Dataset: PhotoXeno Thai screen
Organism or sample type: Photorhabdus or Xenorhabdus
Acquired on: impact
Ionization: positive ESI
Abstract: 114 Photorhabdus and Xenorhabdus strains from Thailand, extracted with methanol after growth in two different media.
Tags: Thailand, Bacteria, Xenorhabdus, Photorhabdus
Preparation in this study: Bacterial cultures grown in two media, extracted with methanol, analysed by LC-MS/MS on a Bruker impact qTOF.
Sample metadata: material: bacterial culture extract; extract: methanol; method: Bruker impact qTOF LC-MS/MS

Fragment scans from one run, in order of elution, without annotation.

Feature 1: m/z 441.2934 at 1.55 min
Product m/z | intensity
----- | -----
116.0702 | 0.058
158.9625 | 0.049
169.1317 | 0.093
175.0340 | 1.000
176.0366 | 0.064
213.1233 | 0.101
227.1033 | 0.057
251.1381 | 0.067
313.0772 | 0.045
315.1570 | 0.051
326.1700 | 0.052
330.1389 | 0.062
370.1703 | 0.097
441.2972 | 0.575

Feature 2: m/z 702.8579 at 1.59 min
Product m/z | intensity
----- | -----
175.0341 | 1.000
176.0394 | 0.032
273.1169 | 0.020
327.0794 | 0.163
396.1126 | 0.029
441.2953 | 0.029
467.1475 | 0.023
479.1245 | 0.182
480.1278 | 0.041

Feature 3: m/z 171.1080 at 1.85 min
Product m/z | intensity
----- | -----
98.0949 | 0.201
103.0542 | 0.235
104.0489 | 0.127
110.0590 | 0.214
114.0904 | 0.148
117.0571 | 0.162
118.0645 | 0.468
122.0596 | 0.285
128.0484 | 0.601
130.0645 | 1.000
131.0666 | 0.139
132.0442 | 0.554
150.0910 | 0.434
157.0771 | 0.181

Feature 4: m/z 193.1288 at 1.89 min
Product m/z | intensity
----- | -----
108.0800 | 0.110
120.0802 | 0.116
122.0592 | 0.162
134.0838 | 0.197
136.1113 | 0.148
144.0434 | 0.134
148.0753 | 0.091
148.1116 | 0.147
150.0908 | 0.578
161.1073 | 0.157
162.1148 | 0.524
164.1068 | 1.000
165.1095 | 0.106
176.1070 | 0.194

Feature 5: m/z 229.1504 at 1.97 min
Product m/z | intensity
----- | -----
113.1064 | 0.040
116.0698 | 1.000
117.0729 | 0.059
118.0644 | 0.050
130.0642 | 0.043
141.1015 | 0.077
155.0599 | 0.224
156.0662 | 0.043
157.0753 | 0.054
169.0762 | 0.057
183.0909 | 0.105
184.0880 | 0.060
212.1180 | 0.645
213.1212 | 0.091

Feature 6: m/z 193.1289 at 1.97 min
Product m/z | intensity
----- | -----
106.0642 | 0.102
108.0802 | 0.094
116.0484 | 0.093
120.0796 | 0.142
122.0593 | 0.135
134.0959 | 0.095
136.1116 | 0.214
144.0441 | 0.143
148.1111 | 0.092
150.0909 | 0.468
162.1149 | 0.134
164.1071 | 1.000
165.1105 | 0.112
176.1076 | 0.204

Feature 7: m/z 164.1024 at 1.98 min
Product m/z | intensity
----- | -----
103.0530 | 0.438
106.0638 | 0.731
107.0590 | 0.325
108.0672 | 0.449
108.0800 | 0.456
120.0803 | 1.000
121.0744 | 0.869
122.0590 | 0.371
122.0842 | 0.399
130.0649 | 0.293
134.0958 | 0.777
135.0929 | 0.357
136.1111 | 0.887
150.0935 | 0.307

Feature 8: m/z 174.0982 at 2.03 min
Product m/z | intensity
----- | -----
103.0535 | 0.161
104.0498 | 0.067
114.0904 | 0.060
117.0556 | 0.089
118.0639 | 0.158
121.0746 | 0.083
128.0492 | 0.253
130.0643 | 1.000
131.0676 | 0.136
132.0435 | 0.162
146.0598 | 0.067
149.1064 | 0.385
157.0761 | 0.113
161.1069 | 0.095

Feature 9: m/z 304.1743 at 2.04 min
Product m/z | intensity
----- | -----
110.0699 | 0.106
116.0697 | 1.000
117.0715 | 0.078
128.0692 | 0.308
129.1020 | 0.067
130.0636 | 0.234
134.9554 | 0.197
140.0703 | 0.222
141.1017 | 0.087
159.1136 | 0.079
211.1237 | 0.079
229.1545 | 0.157
262.1912 | 0.264
285.0876 | 0.072

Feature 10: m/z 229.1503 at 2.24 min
Product m/z | intensity
----- | -----
113.0700 | 0.036
116.0698 | 0.842
117.0732 | 0.054
118.0645 | 0.077
130.0645 | 0.055
141.1018 | 0.057
155.0600 | 0.325
156.0671 | 0.055
157.0760 | 0.076
169.0765 | 0.092
183.0915 | 0.170
184.0885 | 0.087
212.1182 | 1.000
213.1214 | 0.135

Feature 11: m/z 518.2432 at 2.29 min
Product m/z | intensity
----- | -----
105.0651 | 0.241
116.0699 | 0.562
202.0824 | 0.196
203.0663 | 0.216
215.1390 | 0.270
261.1234 | 1.000
285.1194 | 0.344
286.1037 | 0.826
303.1313 | 0.263
304.1151 | 0.398
357.1772 | 0.265
375.1880 | 0.277
385.1725 | 0.431
403.1821 | 0.308

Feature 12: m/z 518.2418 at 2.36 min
Product m/z | intensity
----- | -----
105.0650 | 0.085
116.0699 | 0.255
136.0751 | 0.142
203.0663 | 0.099
215.1388 | 0.123
261.1236 | 1.000
262.1275 | 0.113
285.1196 | 0.119
286.1034 | 0.358
304.1143 | 0.158
357.1767 | 0.090
375.1870 | 0.133
385.1721 | 0.210
403.1833 | 0.135

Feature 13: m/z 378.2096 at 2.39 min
Product m/z | intensity
----- | -----
95.0593 | 0.620
110.0705 | 0.083
116.0696 | 0.267
122.0705 | 1.000
123.0733 | 0.075
133.0388 | 0.074
136.0750 | 0.058
150.0657 | 0.105
218.1282 | 0.077
229.1535 | 0.049
235.1554 | 0.479
236.1583 | 0.065
263.1500 | 0.341
264.1529 | 0.053

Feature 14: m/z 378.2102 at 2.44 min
Product m/z | intensity
----- | -----
95.0590 | 0.739
110.0707 | 0.132
116.0695 | 0.243
120.0797 | 0.074
122.0706 | 1.000
133.0395 | 0.083
136.0748 | 0.060
150.0659 | 0.103
164.1070 | 0.051
207.1481 | 0.097
218.1302 | 0.084
229.1543 | 0.076
235.1545 | 0.508
263.1503 | 0.395

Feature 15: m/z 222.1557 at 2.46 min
Product m/z | intensity
----- | -----
107.0585 | 0.153
108.0791 | 0.189
110.0703 | 0.288
118.0396 | 0.111
120.0806 | 0.167
130.0652 | 0.171
151.1227 | 0.135
165.0735 | 0.117
177.1012 | 0.345
178.1048 | 0.142
189.0694 | 0.180
190.0797 | 0.232
191.0858 | 1.000
192.0909 | 0.667

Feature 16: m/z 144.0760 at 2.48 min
Product m/z | intensity
----- | -----
102.0438 | 0.088
103.0541 | 0.058
109.0806 | 0.048
114.0434 | 0.071
115.0540 | 1.000
116.0622 | 0.120
117.0565 | 0.302
117.0686 | 0.173
118.0624 | 0.111
120.0436 | 0.113
126.0466 | 0.090
129.0425 | 0.088
130.0263 | 0.069
142.0663 | 0.058

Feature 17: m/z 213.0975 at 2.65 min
Product m/z | intensity
----- | -----
97.0744 | 0.090
98.0599 | 0.066
109.0751 | 0.143
120.0787 | 0.071
124.1102 | 0.062
128.0475 | 0.081
143.0723 | 0.189
144.0802 | 1.000
145.0840 | 0.119
151.1228 | 0.174
153.1403 | 0.090
155.0595 | 0.094
168.1498 | 0.083
211.1468 | 0.068

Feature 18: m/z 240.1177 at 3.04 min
Product m/z | intensity
----- | -----
95.0847 | 0.199
106.0638 | 0.170
108.0801 | 0.365
120.0800 | 0.208
122.0596 | 0.164
122.0965 | 0.146
136.0751 | 0.316
140.0692 | 0.158
148.1122 | 0.218
152.0700 | 1.000
154.0853 | 0.172
168.1015 | 0.481
194.1175 | 0.854
196.1333 | 0.141

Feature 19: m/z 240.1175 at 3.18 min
Product m/z | intensity
----- | -----
95.0845 | 0.318
106.0640 | 0.225
108.0801 | 0.465
120.0799 | 0.261
123.0794 | 0.193
124.0748 | 0.190
136.0753 | 0.344
140.0699 | 0.260
148.1113 | 0.332
152.0701 | 1.000
154.0852 | 0.232
168.1019 | 0.648
180.0655 | 0.216
194.1174 | 0.905

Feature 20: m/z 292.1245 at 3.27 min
Product m/z | intensity
----- | -----
118.0649 | 0.249
128.0693 | 0.122
130.0642 | 0.151
130.0855 | 0.160
132.0436 | 0.147
132.0795 | 0.165
144.0437 | 0.399
144.0807 | 0.188
146.0593 | 0.760
159.0917 | 0.199
170.0592 | 0.107
174.0549 | 0.147
188.0703 | 1.000
189.0731 | 0.188

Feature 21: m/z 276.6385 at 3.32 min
Product m/z | intensity
----- | -----
105.0315 | 0.068
110.0699 | 1.000
120.0800 | 0.115
170.0964 | 0.077
191.0856 | 0.394
192.0932 | 0.809
202.0776 | 0.131
203.0857 | 0.180
204.0933 | 0.082
205.1008 | 0.098
206.1525 | 0.083
220.0881 | 0.704
227.1141 | 0.073
231.0802 | 0.075

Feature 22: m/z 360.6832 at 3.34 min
Product m/z | intensity
----- | -----
110.0705 | 0.478
116.0697 | 1.000
120.0805 | 0.064
129.1014 | 0.380
130.0859 | 0.087
147.1119 | 0.096
156.0752 | 0.057
212.0727 | 0.079
213.1231 | 0.189
214.0899 | 0.084
245.1278 | 0.063
251.1500 | 0.062
289.1581 | 0.186
360.6876 | 0.683

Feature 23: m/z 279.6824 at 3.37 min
Product m/z | intensity
----- | -----
105.0322 | 0.078
110.0702 | 0.378
120.0796 | 0.162
183.1493 | 0.132
191.0858 | 0.529
192.0932 | 0.907
193.0968 | 0.167
202.0777 | 0.191
203.0853 | 0.258
204.0923 | 0.129
205.1008 | 0.145
206.1518 | 0.116
220.0881 | 1.000
221.0913 | 0.140

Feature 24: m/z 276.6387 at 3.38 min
Product m/z | intensity
----- | -----
110.0703 | 0.540
115.0536 | 0.090
120.0800 | 0.247
183.1495 | 0.189
190.0779 | 0.090
191.0853 | 0.566
192.0932 | 0.972
202.0782 | 0.167
203.0861 | 0.239
204.0936 | 0.089
205.1010 | 0.135
206.1521 | 0.321
220.0883 | 1.000
231.0786 | 0.101

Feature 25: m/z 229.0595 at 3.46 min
Product m/z | intensity
----- | -----
125.0705 | 0.116
153.1018 | 0.032
181.0971 | 1.000
182.1003 | 0.111
212.0373 | 0.052

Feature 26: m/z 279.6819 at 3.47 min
Product m/z | intensity
----- | -----
105.0325 | 0.114
110.0705 | 0.115
120.0802 | 0.606
191.0855 | 0.528
192.0931 | 1.000
193.0976 | 0.119
202.0776 | 0.197
203.0850 | 0.316
204.0923 | 0.152
205.1002 | 0.158
206.1524 | 0.163
220.0881 | 0.935
221.0916 | 0.181
235.1113 | 0.103

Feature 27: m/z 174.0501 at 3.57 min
Product m/z | intensity
----- | -----
95.0483 | 0.058
103.0524 | 0.055
104.0483 | 0.359
117.0557 | 0.345
118.0645 | 0.435
128.0491 | 1.000
129.0499 | 0.112
129.0699 | 0.086
130.0628 | 0.102
132.0435 | 0.944
133.0487 | 0.056
146.0597 | 0.172
151.0862 | 0.052
167.0731 | 0.058

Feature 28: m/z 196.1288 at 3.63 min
Product m/z | intensity
----- | -----
105.0688 | 0.083
106.0642 | 0.097
107.0845 | 0.114
108.0798 | 1.000
111.0429 | 0.110
122.0592 | 0.135
136.0753 | 0.121
140.0701 | 0.311
150.1273 | 0.148
152.0706 | 0.104
153.0776 | 0.361
154.0856 | 0.483
178.1228 | 0.098
196.1328 | 0.256

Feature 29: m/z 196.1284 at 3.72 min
Product m/z | intensity
----- | -----
105.0688 | 0.109
106.0642 | 0.081
107.0844 | 0.127
108.0798 | 1.000
109.0837 | 0.089
111.0434 | 0.131
122.0595 | 0.125
136.0751 | 0.177
140.0701 | 0.346
150.1272 | 0.174
152.0702 | 0.077
153.0779 | 0.425
154.0855 | 0.492
178.1226 | 0.121

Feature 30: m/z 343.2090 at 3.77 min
Product m/z | intensity
----- | -----
110.0704 | 0.079
114.0905 | 0.073
116.0698 | 1.000
120.0795 | 0.080
134.0700 | 0.085
156.1018 | 0.182
181.1342 | 0.068
198.1606 | 0.081
201.1235 | 0.590
211.1101 | 0.353
212.1172 | 0.118
325.2025 | 0.540
326.2061 | 0.082
343.2118 | 0.078
